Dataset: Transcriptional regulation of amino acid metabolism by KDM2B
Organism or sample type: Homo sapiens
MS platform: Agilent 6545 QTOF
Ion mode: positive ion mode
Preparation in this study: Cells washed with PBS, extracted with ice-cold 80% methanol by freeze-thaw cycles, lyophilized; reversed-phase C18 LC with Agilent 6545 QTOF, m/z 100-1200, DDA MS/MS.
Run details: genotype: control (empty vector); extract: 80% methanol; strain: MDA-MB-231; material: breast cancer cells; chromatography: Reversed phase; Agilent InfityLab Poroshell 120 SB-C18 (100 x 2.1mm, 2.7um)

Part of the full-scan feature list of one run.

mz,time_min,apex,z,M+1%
288.9549,1.00,4.0e5,-,-
262.9917,1.00,3.6e5,-,-
414.9538,1.00,3.5e5,-,-
344.9457,1.00,3.4e5,1,28
304.9682,1.00,2.8e5,-,-
398.9040,1.00,2.5e5,-,-
362.9558,1.00,2.4e5,-,-
241.9992,1.00,2.3e5,-,-
442.8770,1.00,2.1e5,-,-
346.9779,1.00,1.8e5,1,33
236.9580,1.00,1.7e5,-,-
414.1051,1.00,1.7e5,-,-
230.9656,1.01,1.5e6,1,14
91.0243,1.01,1.4e6,-,-
248.9761,1.01,1.1e6,-,-
161.0292,1.01,1.0e6,-,-
172.9783,1.01,1.0e6,-,-
200.9725,1.01,1.0e6,1,19
214.9881,1.01,9.8e5,1,25
146.0295,1.01,9.0e5,-,-
125.9859,1.01,7.9e5,-,-
114.9876,1.01,7.5e5,-,-
94.1038,1.01,5.7e5,-,-
160.0449,1.01,5.5e5,-,-
158.0120,1.01,4.8e5,-,-
176.9740,1.01,4.4e5,-,-
144.9477,1.01,4.3e5,-,-
202.1907,1.01,3.7e5,-,-
400.9383,1.01,3.7e5,-,-
287.9582,1.01,3.6e5,-,-
109.0346,1.01,3.2e5,-,-
263.9409,1.01,3.1e5,-,-
198.9391,1.01,2.8e5,-,-
93.0218,1.01,2.7e5,-,-
235.9459,1.01,2.7e5,-,-
277.9563,1.01,2.5e5,-,-
348.9403,1.01,2.5e5,-,-
415.9537,1.01,2.3e5,-,-
180.0399,1.01,2.2e5,-,-
195.0169,1.01,2.1e5,-,-
